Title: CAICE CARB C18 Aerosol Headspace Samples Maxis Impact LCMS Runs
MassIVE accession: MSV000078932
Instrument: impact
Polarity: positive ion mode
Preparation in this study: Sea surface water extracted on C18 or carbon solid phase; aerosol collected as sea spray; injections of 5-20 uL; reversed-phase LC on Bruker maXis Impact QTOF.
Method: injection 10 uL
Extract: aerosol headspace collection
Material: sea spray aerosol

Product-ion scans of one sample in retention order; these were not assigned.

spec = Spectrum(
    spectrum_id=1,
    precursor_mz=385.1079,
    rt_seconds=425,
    peak_mz=np.array([119.065, 145.052, 149.136, 163.033, 173.141, 176.995, 179.047, 180.898, 188.912, 219.040, 233.051, 238.041, 244.886, 245.178, 246.063, 249.058, 276.911, 280.063, 287.011, 301.132, 304.989, 309.037, 315.291, 322.064, 325.865, 343.217, 349.037, 351.243]),
    ab=np.array([1000, 769, 683, 561, 598, 744, 695, 854, 634, 659, 561, 610, 610, 744, 622, 598, 561, 720, 598, 537, 561, 561, 610, 549, 585, 585, 537, 549])
)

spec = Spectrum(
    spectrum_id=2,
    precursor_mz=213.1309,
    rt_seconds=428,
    peak_mz=np.array([90.906, 108.062, 114.948, 120.082, 121.088, 122.093, 129.044, 129.955, 131.949, 132.956, 142.953, 144.046, 151.971, 154.072, 155.038, 155.075, 173.956, 180.075, 183.081, 183.100, 194.068, 195.087, 197.102, 198.098, 198.121, 202.879, 205.066, 211.101]),
    ab=np.array([150, 163, 502, 156, 163, 160, 150, 153, 193, 1000, 379, 163, 156, 166, 156, 150, 342, 170, 166, 179, 206, 163, 163, 150, 199, 150, 156, 396])
)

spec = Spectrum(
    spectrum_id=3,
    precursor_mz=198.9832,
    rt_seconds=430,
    peak_mz=np.array([96.863, 98.974, 100.997, 103.052, 105.069, 113.976, 116.970, 116.988, 118.966, 121.101, 121.963, 122.952, 123.019, 123.958, 134.956, 134.994, 139.993, 140.962, 156.084, 156.968, 157.988, 171.103, 171.173, 176.990, 177.960, 177.978, 183.079, 197.103]),
    ab=np.array([64, 1000, 120, 107, 68, 64, 97, 149, 76, 89, 85, 118, 126, 93, 143, 97, 72, 91, 91, 93, 101, 68, 81, 79, 97, 85, 66, 91])
)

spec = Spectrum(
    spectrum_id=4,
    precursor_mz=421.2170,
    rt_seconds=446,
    peak_mz=np.array([141.083, 142.007, 146.980, 154.096, 160.993, 164.989, 172.984, 181.061, 203.050, 219.060, 221.054, 233.164, 237.171, 242.979, 248.932, 274.961, 290.865, 293.942, 302.016, 305.158, 321.144, 322.148, 326.860, 339.187, 356.859, 366.134, 382.064, 419.240]),
    ab=np.array([146, 149, 771, 162, 169, 159, 162, 212, 242, 166, 718, 166, 146, 149, 166, 189, 159, 162, 169, 189, 1000, 258, 166, 179, 182, 195, 136, 357])
)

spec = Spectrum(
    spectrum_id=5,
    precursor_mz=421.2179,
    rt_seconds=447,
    peak_mz=np.array([77.044, 104.999, 105.067, 117.003, 141.088, 146.981, 149.121, 159.053, 202.962, 203.047, 204.924, 221.052, 222.045, 223.001, 229.778, 232.184, 234.094, 247.074, 255.037, 274.972, 277.115, 314.977, 320.175, 321.145, 322.150, 323.141, 324.159, 379.116]),
    ab=np.array([120, 91, 90, 93, 183, 997, 73, 73, 116, 154, 82, 657, 79, 77, 90, 73, 82, 104, 75, 79, 90, 79, 95, 1000, 267, 125, 115, 86])
)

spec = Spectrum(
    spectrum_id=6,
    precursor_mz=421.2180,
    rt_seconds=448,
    peak_mz=np.array([70.958, 146.982, 147.987, 157.070, 158.980, 183.079, 201.071, 202.124, 203.015, 203.042, 206.050, 217.099, 221.052, 245.094, 265.090, 273.141, 297.139, 299.213, 302.998, 309.702, 321.146, 322.150, 335.113, 340.041, 341.888, 361.839, 385.285, 419.227]),
    ab=np.array([150, 1000, 272, 167, 153, 211, 146, 177, 190, 289, 153, 163, 551, 160, 153, 163, 163, 153, 163, 146, 571, 163, 153, 156, 197, 163, 163, 153])
)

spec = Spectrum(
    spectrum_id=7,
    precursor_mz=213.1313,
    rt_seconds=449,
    peak_mz=np.array([69.968, 93.073, 112.046, 120.077, 121.040, 121.086, 122.097, 124.087, 131.959, 132.958, 134.962, 137.033, 142.951, 150.967, 152.968, 156.048, 158.938, 168.102, 170.989, 172.112, 173.962, 182.074, 184.088, 195.069, 197.105, 205.010, 209.982, 211.100]),
    ab=np.array([203, 234, 195, 180, 215, 191, 562, 207, 219, 1000, 227, 227, 191, 422, 219, 215, 188, 258, 215, 242, 375, 203, 406, 203, 281, 199, 211, 699])
)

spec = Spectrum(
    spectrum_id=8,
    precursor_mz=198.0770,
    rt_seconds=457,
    peak_mz=np.array([81.935, 97.988, 98.975, 99.953, 100.935, 103.054, 106.017, 116.979, 126.966, 128.959, 135.957, 136.952, 137.917, 144.953, 146.941, 152.971, 157.969, 170.074, 172.966, 173.042, 175.088, 175.120, 175.988, 182.047, 183.098, 184.102, 185.106]),
    ab=np.array([120, 104, 1000, 95, 104, 101, 187, 107, 153, 153, 104, 123, 64, 46, 147, 135, 107, 132, 98, 169, 117, 92, 123, 107, 147, 150, 120])
)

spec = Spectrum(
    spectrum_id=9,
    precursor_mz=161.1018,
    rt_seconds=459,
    peak_mz=np.array([52.930, 59.919, 79.034, 86.043, 92.046, 105.069, 106.060, 113.135, 113.902, 114.123, 114.857, 117.059, 119.061, 120.071, 130.061, 131.060, 132.068, 133.073, 145.048, 145.076, 146.086, 147.105, 151.095]),
    ab=np.array([46, 44, 50, 40, 49, 56, 46, 47, 40, 54, 45, 57, 129, 45, 62, 264, 1000, 101, 44, 356, 198, 42, 61])
)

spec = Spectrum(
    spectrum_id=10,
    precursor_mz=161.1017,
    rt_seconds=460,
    peak_mz=np.array([71.101, 74.929, 92.051, 93.029, 98.973, 104.020, 104.906, 108.083, 116.930, 117.059, 118.154, 119.060, 119.081, 120.961, 124.973, 130.043, 131.060, 131.982, 132.068, 133.072, 143.071, 143.183, 143.836, 145.076, 146.084, 147.085, 147.110]),
    ab=np.array([79, 48, 73, 63, 74, 97, 54, 64, 59, 64, 106, 177, 68, 78, 69, 76, 501, 84, 1000, 109, 46, 49, 66, 469, 224, 135, 64])
)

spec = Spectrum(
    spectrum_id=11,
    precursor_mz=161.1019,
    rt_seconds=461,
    peak_mz=np.array([59.889, 60.059, 61.003, 62.040, 68.997, 88.010, 104.064, 119.059, 123.002, 129.160, 131.061, 131.099, 132.068, 132.144, 133.070, 135.006, 145.077, 146.085, 147.085, 159.099]),
    ab=np.array([43, 46, 41, 53, 46, 44, 47, 70, 47, 54, 266, 56, 1000, 73, 138, 57, 300, 157, 67, 59])
)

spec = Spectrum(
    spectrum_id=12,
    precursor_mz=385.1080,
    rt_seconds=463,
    peak_mz=np.array([106.105, 131.968, 133.079, 164.955, 188.907, 189.999, 215.908, 223.069, 224.084, 226.029, 227.025, 228.024, 229.010, 237.036, 241.116, 242.942, 246.844, 255.050, 268.042, 269.042, 269.078, 271.019, 297.183, 302.155, 303.372, 318.892, 355.651, 383.134]),
    ab=np.array([592, 579, 579, 540, 540, 671, 645, 540, 671, 711, 619, 540, 684, 526, 605, 553, 711, 592, 579, 645, 526, 1000, 526, 605, 750, 750, 658, 592])
)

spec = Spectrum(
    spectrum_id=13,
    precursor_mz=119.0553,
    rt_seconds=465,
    peak_mz=np.array([52.938, 78.923, 87.018, 92.049, 98.126, 119.059]),
    ab=np.array([115, 86, 84, 225, 122, 1000])
)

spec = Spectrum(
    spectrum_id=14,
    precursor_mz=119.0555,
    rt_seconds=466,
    peak_mz=np.array([63.013, 77.949, 92.050]),
    ab=np.array([402, 286, 1000])
)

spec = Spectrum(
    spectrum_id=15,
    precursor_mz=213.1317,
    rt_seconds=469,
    peak_mz=np.array([92.061, 111.983, 114.960, 119.003, 120.079, 121.016, 121.084, 122.095, 130.958, 131.957, 132.956, 133.929, 140.950, 142.955, 150.972, 154.067, 166.815, 182.100, 183.084, 184.088, 185.103, 186.067, 195.090, 197.103, 197.128, 199.060, 210.097, 211.098]),
    ab=np.array([216, 259, 259, 276, 254, 232, 287, 449, 222, 238, 1000, 265, 259, 486, 276, 249, 346, 238, 238, 405, 238, 232, 243, 211, 297, 265, 254, 476])
)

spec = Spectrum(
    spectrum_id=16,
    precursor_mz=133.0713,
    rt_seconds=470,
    peak_mz=np.array([53.071, 64.061, 91.041, 92.048, 93.052, 104.054, 107.072, 114.038, 115.038, 118.055, 119.949, 126.089, 130.979, 131.061]),
    ab=np.array([138, 141, 152, 1000, 297, 141, 191, 141, 145, 276, 166, 145, 159, 399])
)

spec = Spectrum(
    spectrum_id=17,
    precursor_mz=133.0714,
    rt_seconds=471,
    peak_mz=np.array([51.030, 65.034, 69.932, 92.049, 93.054, 100.887, 103.946, 104.046, 117.049, 118.053, 119.055, 131.062]),
    ab=np.array([103, 83, 133, 1000, 206, 125, 105, 99, 87, 186, 89, 186])
)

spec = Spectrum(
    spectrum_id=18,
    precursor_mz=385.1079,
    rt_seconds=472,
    peak_mz=np.array([120.959, 212.003, 213.016, 214.007, 221.993, 223.010, 227.018, 229.034, 234.928, 237.016, 238.017, 239.036, 245.939, 255.072, 256.063, 257.048, 263.003, 265.049, 265.073, 265.917, 303.185, 305.016, 306.793, 317.130, 329.057, 330.093, 343.906, 383.118]),
    ab=np.array([528, 450, 595, 506, 888, 618, 539, 584, 584, 551, 494, 539, 483, 461, 741, 1000, 472, 562, 494, 528, 539, 494, 584, 461, 551, 517, 674, 517])
)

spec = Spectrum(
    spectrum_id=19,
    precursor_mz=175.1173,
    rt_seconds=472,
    peak_mz=np.array([119.060, 131.060, 132.069, 133.071, 145.076, 146.083, 159.090]),
    ab=np.array([69, 323, 1000, 85, 164, 50, 53])
)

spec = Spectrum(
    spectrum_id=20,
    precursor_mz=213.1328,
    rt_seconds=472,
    peak_mz=np.array([108.070, 114.950, 120.077, 122.093, 130.958, 132.957, 142.957, 145.069, 145.090, 153.818, 155.078, 157.093, 158.941, 166.035, 167.056, 168.062, 173.971, 182.098, 183.088, 184.084, 184.109, 189.085, 194.063, 195.085, 196.100, 196.967, 197.112, 211.099]),
    ab=np.array([376, 459, 323, 301, 338, 1000, 301, 308, 316, 399, 383, 331, 429, 406, 338, 308, 368, 361, 353, 323, 383, 331, 323, 489, 331, 383, 421, 391])
)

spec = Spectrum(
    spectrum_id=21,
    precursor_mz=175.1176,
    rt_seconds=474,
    peak_mz=np.array([119.060, 131.061, 132.068, 133.072, 145.077]),
    ab=np.array([58, 261, 1000, 95, 150])
)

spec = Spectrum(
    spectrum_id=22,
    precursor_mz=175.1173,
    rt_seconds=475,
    peak_mz=np.array([119.061, 131.061, 132.069, 133.072, 145.076]),
    ab=np.array([54, 349, 1000, 91, 186])
)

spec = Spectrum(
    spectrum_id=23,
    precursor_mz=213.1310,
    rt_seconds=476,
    peak_mz=np.array([118.143, 120.079, 122.101, 131.946, 132.955, 133.952, 142.950, 143.955, 156.086, 157.088, 165.099, 168.055, 169.106, 174.101, 181.099, 182.069, 182.098, 182.815, 183.086, 184.083, 185.105, 191.981, 193.057, 194.101, 197.113, 210.109, 211.099, 211.132]),
    ab=np.array([403, 289, 277, 340, 1000, 289, 415, 258, 352, 283, 283, 308, 258, 327, 296, 289, 277, 283, 459, 528, 283, 327, 302, 377, 371, 321, 409, 642])
)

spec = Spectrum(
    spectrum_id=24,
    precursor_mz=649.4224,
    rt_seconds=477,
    peak_mz=np.array([104.995, 129.954, 134.092, 156.986, 158.908, 209.007, 210.969, 222.966, 263.119, 277.981, 279.971, 304.975, 306.916, 337.100, 345.154, 363.123, 365.153, 369.196, 408.865, 411.047, 415.012, 425.070, 425.952, 497.351, 563.843, 564.315, 607.313, 622.037]),
    ab=np.array([533, 571, 597, 494, 766, 519, 1000, 480, 740, 584, 480, 455, 519, 571, 545, 571, 611, 480, 455, 584, 571, 519, 506, 636, 611, 675, 649, 533])
)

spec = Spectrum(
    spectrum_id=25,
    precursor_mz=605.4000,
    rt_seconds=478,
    peak_mz=np.array([104.989, 134.083, 166.097, 184.911, 186.993, 197.090, 247.955, 262.977, 282.121, 293.193, 293.994, 313.951, 331.950, 345.021, 351.922, 397.184, 423.980, 424.857, 425.878, 429.028, 440.930, 444.961, 462.137, 463.087, 471.957, 479.269, 505.035, 603.414]),
    ab=np.array([764, 691, 837, 600, 982, 800, 927, 582, 800, 927, 709, 618, 673, 818, 1000, 636, 800, 709, 727, 691, 636, 618, 654, 782, 600, 618, 654, 618])
)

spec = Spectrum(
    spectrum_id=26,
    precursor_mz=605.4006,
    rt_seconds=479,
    peak_mz=np.array([171.124, 175.012, 228.983, 254.130, 269.007, 271.016, 283.716, 328.066, 342.974, 344.132, 362.975, 392.943, 412.298, 420.853, 420.984, 423.218, 427.094, 430.153, 446.043, 448.057, 502.861, 530.847, 541.049, 549.071, 563.116, 603.262, 603.423, 603.741]),
    ab=np.array([882, 726, 667, 667, 588, 706, 804, 981, 588, 823, 804, 627, 882, 863, 627, 745, 804, 706, 726, 686, 1000, 843, 686, 785, 765, 608, 882, 1000])
)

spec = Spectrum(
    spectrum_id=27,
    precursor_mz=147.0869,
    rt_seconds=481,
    peak_mz=np.array([119.060, 131.061, 132.069, 133.072]),
    ab=np.array([139, 482, 1000, 62])
)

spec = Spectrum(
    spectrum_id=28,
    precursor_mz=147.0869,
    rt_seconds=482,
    peak_mz=np.array([119.060, 131.060, 132.069, 133.071]),
    ab=np.array([143, 390, 1000, 77])
)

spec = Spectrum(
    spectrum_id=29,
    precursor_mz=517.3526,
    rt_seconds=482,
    peak_mz=np.array([104.992, 115.077, 120.968, 133.088, 151.892, 186.999, 189.019, 198.990, 239.941, 245.079, 251.007, 269.000, 278.087, 290.933, 294.997, 298.158, 301.142, 307.867, 328.329, 351.150, 376.974, 401.946, 422.152, 441.878, 443.125, 463.142, 492.166, 501.288]),
    ab=np.array([360, 307, 448, 404, 325, 1000, 351, 325, 325, 351, 360, 377, 351, 456, 333, 360, 483, 307, 333, 360, 412, 518, 412, 333, 518, 377, 588, 368])
)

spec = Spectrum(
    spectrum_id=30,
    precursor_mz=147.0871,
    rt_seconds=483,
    peak_mz=np.array([119.060, 131.060, 132.068, 133.072]),
    ab=np.array([111, 480, 1000, 89])
)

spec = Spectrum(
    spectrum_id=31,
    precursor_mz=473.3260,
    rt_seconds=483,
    peak_mz=np.array([104.985, 132.064, 142.936, 147.098, 162.094, 184.910, 187.055, 195.043, 203.004, 227.877, 253.987, 255.018, 264.744, 289.023, 306.128, 307.919, 315.001, 321.144, 332.983, 342.083, 353.958, 356.263, 387.142, 405.153, 433.259, 434.154, 453.088, 458.220]),
    ab=np.array([816, 569, 585, 1000, 554, 677, 785, 692, 754, 569, 492, 523, 492, 692, 662, 615, 846, 508, 554, 508, 569, 631, 846, 800, 492, 600, 569, 569])
)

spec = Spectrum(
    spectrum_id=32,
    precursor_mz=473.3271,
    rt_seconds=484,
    peak_mz=np.array([133.079, 147.098, 148.110, 161.048, 175.125, 183.092, 184.889, 188.942, 190.885, 190.913, 203.767, 237.048, 256.850, 256.927, 294.137, 319.877, 325.872, 355.141, 368.879, 369.142, 375.893, 393.212, 396.181, 404.145, 405.173, 453.072, 463.086, 469.131]),
    ab=np.array([721, 705, 902, 885, 738, 656, 803, 771, 738, 771, 951, 885, 738, 918, 672, 705, 754, 656, 639, 1000, 803, 984, 639, 721, 705, 672, 721, 639])
)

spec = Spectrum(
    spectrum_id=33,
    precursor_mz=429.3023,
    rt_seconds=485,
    peak_mz=np.array([104.991, 108.905, 112.084, 154.937, 164.927, 174.047, 179.065, 180.980, 183.006, 184.897, 186.994, 197.011, 248.920, 262.983, 263.971, 265.155, 268.964, 271.841, 284.836, 300.173, 327.130, 335.156, 345.128, 369.008, 412.843, 413.210, 419.483, 426.317]),
    ab=np.array([1000, 490, 430, 550, 480, 420, 420, 520, 370, 410, 440, 430, 450, 590, 530, 380, 530, 460, 420, 590, 520, 450, 490, 480, 400, 430, 420, 450])
)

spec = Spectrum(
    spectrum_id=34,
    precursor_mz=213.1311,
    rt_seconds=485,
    peak_mz=np.array([107.057, 120.077, 122.095, 131.097, 132.960, 142.954, 145.098, 155.961, 156.063, 156.886, 157.053, 160.090, 171.973, 173.971, 180.075, 183.091, 184.087, 185.067, 191.975, 194.083, 195.065, 197.116, 199.124, 205.058, 210.086, 210.118, 211.064, 211.093]),
    ab=np.array([314, 1000, 664, 314, 700, 593, 371, 329, 457, 714, 321, 350, 357, 307, 293, 364, 300, 421, 286, 286, 286, 429, 314, 321, 507, 336, 314, 350])
)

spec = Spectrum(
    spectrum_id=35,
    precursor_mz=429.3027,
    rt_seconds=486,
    peak_mz=np.array([104.991, 110.095, 120.070, 123.119, 127.039, 148.902, 151.097, 157.839, 177.999, 183.038, 186.997, 216.089, 230.889, 262.990, 266.913, 268.992, 270.963, 283.977, 286.076, 337.369, 343.121, 373.899, 394.995, 399.136, 404.261, 413.150, 420.376, 426.358]),
    ab=np.array([866, 449, 494, 506, 405, 393, 562, 506, 607, 562, 551, 506, 461, 528, 483, 1000, 393, 562, 472, 438, 494, 652, 438, 472, 416, 584, 427, 584])
)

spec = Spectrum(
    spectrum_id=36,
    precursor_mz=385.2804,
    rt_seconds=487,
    peak_mz=np.array([108.994, 131.054, 150.013, 184.891, 212.897, 213.030, 227.028, 228.033, 228.950, 229.031, 230.022, 237.045, 238.021, 247.932, 251.981, 257.061, 263.093, 267.800, 269.038, 282.047, 298.892, 318.104, 338.151, 338.206, 343.130, 361.177, 371.231, 383.318]),
    ab=np.array([286, 286, 383, 273, 279, 260, 753, 305, 253, 357, 279, 318, 299, 292, 351, 402, 377, 260, 286, 305, 253, 377, 377, 318, 1000, 253, 383, 273])
)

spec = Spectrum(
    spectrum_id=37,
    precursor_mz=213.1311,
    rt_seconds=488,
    peak_mz=np.array([90.940, 98.973, 112.953, 118.946, 120.080, 121.086, 131.951, 132.953, 134.087, 142.954, 149.982, 154.052, 154.917, 157.085, 167.064, 169.069, 172.098, 181.085, 182.079, 183.082, 192.915, 194.068, 195.112, 197.101, 197.121, 198.129, 205.035, 211.095]),
    ab=np.array([333, 357, 381, 333, 421, 802, 365, 770, 341, 436, 349, 460, 373, 421, 452, 722, 397, 365, 333, 357, 444, 619, 381, 563, 357, 357, 460, 1000])
)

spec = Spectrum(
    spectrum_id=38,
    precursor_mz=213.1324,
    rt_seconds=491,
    peak_mz=np.array([106.068, 111.979, 114.964, 120.086, 122.095, 127.953, 128.961, 132.078, 132.961, 141.984, 142.953, 149.970, 150.975, 158.111, 162.044, 167.055, 168.070, 169.072, 170.080, 171.081, 181.090, 187.113, 196.108, 198.113, 199.138, 210.100, 211.098, 211.122]),
    ab=np.array([458, 336, 305, 435, 305, 397, 328, 489, 1000, 321, 382, 458, 473, 359, 489, 641, 420, 298, 321, 687, 321, 321, 359, 313, 397, 351, 840, 321])
)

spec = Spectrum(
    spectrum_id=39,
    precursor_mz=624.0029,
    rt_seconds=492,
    peak_mz=np.array([455.986, 477.996, 540.006, 541.013, 558.018, 622.029]),
    ab=np.array([52, 69, 154, 45, 49, 1000])
)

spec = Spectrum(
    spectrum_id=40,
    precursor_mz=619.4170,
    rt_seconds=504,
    peak_mz=np.array([149.024, 181.958, 186.992, 204.978, 269.962, 274.920, 287.942, 291.942, 331.951, 347.326, 349.966, 351.969, 354.995, 393.970, 413.968, 415.971, 441.255, 455.998, 457.983, 465.056, 476.009, 477.986, 478.993, 540.009, 558.032, 559.029, 578.695, 616.570]),
    ab=np.array([208, 219, 570, 193, 200, 309, 268, 223, 358, 196, 196, 441, 347, 238, 407, 257, 196, 377, 472, 275, 479, 524, 411, 1000, 324, 196, 211, 283])
)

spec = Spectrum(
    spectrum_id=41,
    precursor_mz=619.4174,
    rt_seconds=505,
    peak_mz=np.array([104.997, 112.017, 133.074, 184.885, 204.975, 249.092, 267.943, 289.997, 291.946, 331.964, 393.959, 393.970, 413.972, 414.805, 415.019, 415.970, 456.949, 465.061, 467.719, 476.004, 477.988, 490.174, 540.006, 541.047, 542.011, 558.012, 559.013, 591.088]),
    ab=np.array([224, 220, 216, 211, 211, 276, 259, 220, 220, 323, 220, 224, 496, 216, 250, 306, 220, 207, 211, 457, 384, 224, 1000, 284, 224, 349, 509, 207])
)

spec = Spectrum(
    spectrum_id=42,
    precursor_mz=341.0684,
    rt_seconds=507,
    peak_mz=np.array([104.050, 117.067, 131.063, 132.064, 133.081, 174.940, 196.125, 198.006, 209.015, 213.008, 214.010, 214.045, 214.159, 215.006, 216.015, 223.007, 224.012, 227.026, 227.067, 229.023, 251.039, 256.964, 267.736, 269.065, 284.142, 324.112, 338.375, 339.191]),
    ab=np.array([129, 173, 143, 139, 150, 146, 136, 167, 133, 1000, 133, 136, 156, 401, 170, 160, 204, 803, 143, 238, 146, 190, 184, 136, 150, 160, 156, 204])
)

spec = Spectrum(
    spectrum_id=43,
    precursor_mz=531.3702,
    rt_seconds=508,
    peak_mz=np.array([69.961, 144.921, 171.085, 212.025, 249.146, 267.898, 285.118, 305.836, 306.940, 308.908, 323.980, 338.752, 351.150, 364.955, 369.999, 371.178, 378.992, 382.994, 384.888, 388.873, 394.790, 404.957, 408.266, 425.098, 437.479, 511.328, 529.115, 529.155]),
    ab=np.array([560, 547, 547, 693, 520, 587, 693, 547, 560, 627, 760, 507, 560, 533, 507, 720, 573, 733, 600, 520, 774, 707, 707, 1000, 880, 640, 600, 587])
)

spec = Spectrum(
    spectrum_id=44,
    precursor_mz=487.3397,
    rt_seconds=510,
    peak_mz=np.array([136.110, 147.085, 169.029, 184.892, 217.087, 222.913, 225.014, 251.932, 256.972, 263.210, 302.909, 315.980, 326.911, 335.037, 347.160, 365.153, 370.899, 374.292, 382.928, 383.146, 446.968, 465.041, 466.057, 467.026, 467.056, 475.038, 476.064, 485.304]),
    ab=np.array([511, 489, 478, 1000, 565, 445, 500, 424, 467, 445, 522, 402, 402, 467, 413, 467, 445, 445, 728, 924, 587, 706, 413, 413, 674, 706, 478, 511])
)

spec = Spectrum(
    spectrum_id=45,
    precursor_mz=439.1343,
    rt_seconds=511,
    peak_mz=np.array([104.991, 161.983, 165.088, 171.106, 178.016, 196.086, 237.012, 265.065, 274.069, 280.990, 293.074, 298.959, 299.798, 308.220, 314.219, 346.993, 349.784, 357.148, 357.209, 358.150, 359.135, 359.160, 359.177, 359.183, 375.142, 375.177, 422.279, 436.740]),
    ab=np.array([83, 79, 85, 104, 101, 68, 64, 81, 72, 66, 99, 72, 81, 118, 93, 87, 99, 1000, 97, 192, 70, 83, 66, 130, 75, 101, 83, 97])
)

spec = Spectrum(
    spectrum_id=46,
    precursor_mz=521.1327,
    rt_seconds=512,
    peak_mz=np.array([104.989, 128.952, 143.038, 147.093, 179.870, 186.988, 252.936, 266.099, 295.869, 297.969, 319.060, 323.154, 340.992, 357.147, 358.151, 359.133, 359.159, 363.112, 371.155, 375.159, 375.193, 390.239, 407.122, 418.178, 439.143, 439.176, 497.023, 519.338]),
    ab=np.array([144, 128, 98, 128, 128, 120, 98, 120, 152, 103, 171, 130, 122, 1000, 174, 101, 130, 111, 98, 179, 109, 130, 117, 120, 106, 117, 125, 103])
)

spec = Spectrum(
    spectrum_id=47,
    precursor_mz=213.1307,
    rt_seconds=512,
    peak_mz=np.array([74.064, 91.056, 97.894, 98.104, 103.056, 107.057, 109.932, 120.079, 122.095, 128.064, 131.956, 133.076, 139.881, 143.071, 145.076, 153.032, 167.061, 180.090, 181.090, 183.087, 184.093, 194.064, 194.083, 195.121, 196.102, 197.105, 211.097, 211.140]),
    ab=np.array([452, 404, 433, 490, 519, 452, 481, 586, 433, 538, 413, 433, 394, 423, 442, 529, 596, 577, 500, 442, 654, 490, 490, 615, 731, 490, 1000, 500])
)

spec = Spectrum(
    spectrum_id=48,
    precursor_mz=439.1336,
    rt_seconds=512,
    peak_mz=np.array([151.012, 173.117, 184.895, 187.001, 240.141, 241.175, 298.110, 301.301, 309.884, 310.339, 322.118, 339.038, 343.118, 355.160, 356.312, 357.148, 357.228, 357.292, 357.751, 358.150, 358.661, 359.134, 359.189, 360.030, 380.263, 388.046, 436.241, 437.284]),
    ab=np.array([92, 100, 105, 79, 98, 87, 81, 103, 138, 92, 94, 107, 92, 111, 83, 1000, 76, 74, 96, 164, 76, 81, 100, 79, 100, 81, 83, 85])
)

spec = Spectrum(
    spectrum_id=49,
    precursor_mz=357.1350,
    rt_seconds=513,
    peak_mz=np.array([128.956, 140.950, 145.074, 163.081, 175.072, 198.984, 207.096, 210.978, 212.005, 212.034, 222.013, 222.079, 227.027, 229.022, 229.052, 237.020, 238.029, 239.018, 240.025, 241.045, 243.019, 251.045, 255.055, 324.320, 336.155, 338.123, 355.092, 355.283]),
    ab=np.array([107, 124, 159, 102, 104, 134, 104, 134, 136, 156, 102, 122, 1000, 429, 149, 454, 109, 184, 99, 119, 117, 102, 109, 107, 107, 117, 144, 213])
)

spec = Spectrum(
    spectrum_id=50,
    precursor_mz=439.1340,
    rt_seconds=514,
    peak_mz=np.array([166.040, 175.043, 195.032, 201.094, 231.128, 244.898, 250.882, 261.133, 261.168, 273.174, 298.965, 313.218, 325.030, 327.145, 336.651, 339.199, 355.205, 355.910, 357.143, 358.153, 361.374, 372.044, 375.140, 375.242, 375.828, 391.156, 393.112, 437.230]),
    ab=np.array([110, 121, 172, 96, 85, 96, 102, 124, 79, 127, 141, 133, 110, 102, 150, 116, 116, 127, 1000, 212, 88, 119, 124, 99, 90, 88, 107, 136])
)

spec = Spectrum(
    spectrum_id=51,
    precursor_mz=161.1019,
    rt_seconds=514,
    peak_mz=np.array([64.080, 90.079, 119.065, 131.059, 131.082, 132.068, 133.074, 145.076, 146.084, 147.087]),
    ab=np.array([44, 40, 120, 299, 104, 1000, 105, 309, 123, 74])
)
